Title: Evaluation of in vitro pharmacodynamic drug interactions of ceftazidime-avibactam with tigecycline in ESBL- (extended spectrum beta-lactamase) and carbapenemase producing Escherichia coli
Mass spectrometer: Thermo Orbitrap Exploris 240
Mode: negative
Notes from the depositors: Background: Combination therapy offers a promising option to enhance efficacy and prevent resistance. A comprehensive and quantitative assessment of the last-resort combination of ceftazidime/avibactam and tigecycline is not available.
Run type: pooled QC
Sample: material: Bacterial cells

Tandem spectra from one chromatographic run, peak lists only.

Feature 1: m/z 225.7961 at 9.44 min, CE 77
57.9996	32
123.9024	215
125.9000	999
127.8976	277
225.7961	165

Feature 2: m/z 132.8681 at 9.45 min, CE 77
132.8681	999

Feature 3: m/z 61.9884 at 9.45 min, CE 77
45.9935	85
61.9885	999

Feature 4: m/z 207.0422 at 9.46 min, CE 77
61.9885	999
76.0317	74
101.9818	35
122.0642	128

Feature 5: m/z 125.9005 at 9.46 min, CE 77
48.2001	13
85.9017	11
94.9762	11
117.7707	12
125.9001	999

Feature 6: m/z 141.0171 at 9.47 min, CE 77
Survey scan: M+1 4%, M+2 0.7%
59.0140	999

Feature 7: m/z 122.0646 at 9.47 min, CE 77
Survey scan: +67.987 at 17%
61.9886	89
76.0316	999
122.0648	223

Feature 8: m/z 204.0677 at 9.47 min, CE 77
57.9224	79
76.0316	757
102.0570	92
122.0646	999
125.9006	171

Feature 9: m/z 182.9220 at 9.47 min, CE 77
52.0399	35
83.0252	999
114.9206	131
182.9205	202

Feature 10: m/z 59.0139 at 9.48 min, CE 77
45.2625	271
59.0140	999

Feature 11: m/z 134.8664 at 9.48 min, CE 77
134.8306	5
134.8657	999

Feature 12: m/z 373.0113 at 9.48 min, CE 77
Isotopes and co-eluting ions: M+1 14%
59.0140	999
127.0019	818
141.0177	633
148.1875	178

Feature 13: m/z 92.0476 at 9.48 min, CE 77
43.4809	84
47.4376	96
64.2312	102
65.0147	182
92.0477	999

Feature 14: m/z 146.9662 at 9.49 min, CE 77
45.9935	38
61.9885	999

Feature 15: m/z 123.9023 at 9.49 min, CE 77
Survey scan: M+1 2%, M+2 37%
114.8502	7
123.9024	999

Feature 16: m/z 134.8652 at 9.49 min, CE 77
134.8379	10
134.8657	999

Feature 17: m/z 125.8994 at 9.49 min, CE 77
42.2868	11
46.2949	10
47.7027	13
52.3223	11
66.4473	11
66.6067	12
88.9358	11
98.4481	11
125.9001	999

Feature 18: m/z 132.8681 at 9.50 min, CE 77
132.8426	6
132.8681	999
132.9090	6

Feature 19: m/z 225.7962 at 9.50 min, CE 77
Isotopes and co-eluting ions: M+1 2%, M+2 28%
123.9022	204
125.9000	999
127.8976	221
225.7958	176

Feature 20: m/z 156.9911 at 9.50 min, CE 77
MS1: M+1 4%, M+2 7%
59.0140	999
112.9227	370

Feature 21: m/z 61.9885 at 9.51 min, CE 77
45.9935	63
61.9885	999

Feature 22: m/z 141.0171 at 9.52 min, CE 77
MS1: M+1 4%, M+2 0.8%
59.0140	999

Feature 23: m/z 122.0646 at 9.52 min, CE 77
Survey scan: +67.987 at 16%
61.9886	146
64.9277	32
76.0316	999
91.9361	33
94.0300	61
122.0648	229

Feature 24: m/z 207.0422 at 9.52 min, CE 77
61.9885	999
76.0319	55
122.0649	144

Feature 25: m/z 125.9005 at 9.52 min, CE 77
41.7924	11
43.3153	11
50.0930	12
66.8705	11
94.7937	12
125.9001	999

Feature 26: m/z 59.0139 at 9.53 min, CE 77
58.7857	239
59.0140	999

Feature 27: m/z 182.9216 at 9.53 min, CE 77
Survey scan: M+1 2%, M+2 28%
68.0015	37
83.0253	999
114.9212	129
177.1979	31
182.9216	185

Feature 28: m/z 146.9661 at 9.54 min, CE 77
45.9935	34
61.9885	999

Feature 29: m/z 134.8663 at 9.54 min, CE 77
134.8384	10
134.8656	999
134.9085	6

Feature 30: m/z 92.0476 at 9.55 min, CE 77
41.4256	90
65.0145	177
92.0477	999

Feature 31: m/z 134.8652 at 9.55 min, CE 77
134.8301	6
134.8392	5
134.8656	999

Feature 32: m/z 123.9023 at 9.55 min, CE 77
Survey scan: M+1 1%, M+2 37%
41.0146	8
123.9023	999

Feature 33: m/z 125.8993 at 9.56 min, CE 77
47.8048	13
64.1147	12
74.5750	12
103.3843	12
125.9000	999

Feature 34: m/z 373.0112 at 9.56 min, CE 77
59.0140	999
127.0014	456
141.0179	294
260.2355	246

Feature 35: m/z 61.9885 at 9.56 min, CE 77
45.9935	69
61.9885	999

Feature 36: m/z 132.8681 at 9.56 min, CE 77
132.8419	11
132.8465	7
132.8681	999

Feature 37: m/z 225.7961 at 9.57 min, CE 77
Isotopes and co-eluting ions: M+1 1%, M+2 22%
123.9021	248
125.9000	999
127.8973	207
225.7965	155

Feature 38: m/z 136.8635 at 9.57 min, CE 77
61.9796	10
93.0342	11
136.8630	999

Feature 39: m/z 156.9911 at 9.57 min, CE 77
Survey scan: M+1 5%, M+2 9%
59.0139	999
67.9877	47
112.9227	325
134.9992	45

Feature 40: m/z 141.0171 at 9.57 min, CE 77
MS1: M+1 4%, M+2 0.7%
59.0139	999

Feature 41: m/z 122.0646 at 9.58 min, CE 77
41.9603	37
59.9694	44
61.9884	213
76.0316	999
122.0645	213

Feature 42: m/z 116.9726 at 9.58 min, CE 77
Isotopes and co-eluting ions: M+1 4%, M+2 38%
42.2926	359
48.2927	358
51.7767	445
59.0141	401
79.2458	367
83.1486	345
99.9262	999

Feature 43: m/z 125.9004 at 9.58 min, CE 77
60.0665	12
69.8997	15
117.0604	13
125.9000	999

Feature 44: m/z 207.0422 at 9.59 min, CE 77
48.9067	51
50.0496	52
61.9884	999
76.0316	79
122.0644	121
194.0951	56

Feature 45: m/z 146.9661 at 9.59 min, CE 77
45.9935	42
61.9885	999

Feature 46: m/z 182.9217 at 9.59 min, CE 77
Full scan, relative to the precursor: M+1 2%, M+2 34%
68.0019	37
83.0252	999
114.9206	142
182.9214	153

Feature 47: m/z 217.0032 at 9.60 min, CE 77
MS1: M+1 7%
59.0139	999
114.9360	112
116.9350	242
174.9921	340
217.0027	177

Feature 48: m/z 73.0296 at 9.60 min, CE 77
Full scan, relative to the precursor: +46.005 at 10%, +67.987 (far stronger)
73.0296	999

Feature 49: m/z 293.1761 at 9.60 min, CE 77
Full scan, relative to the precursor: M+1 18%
106.0386	129
220.1474	519
221.1558	999
236.1057	487

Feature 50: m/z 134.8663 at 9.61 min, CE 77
134.8303	5
134.8656	999
134.8871	8
134.9084	6

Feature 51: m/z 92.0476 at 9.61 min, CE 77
64.0353	104
65.0149	156
92.0476	999
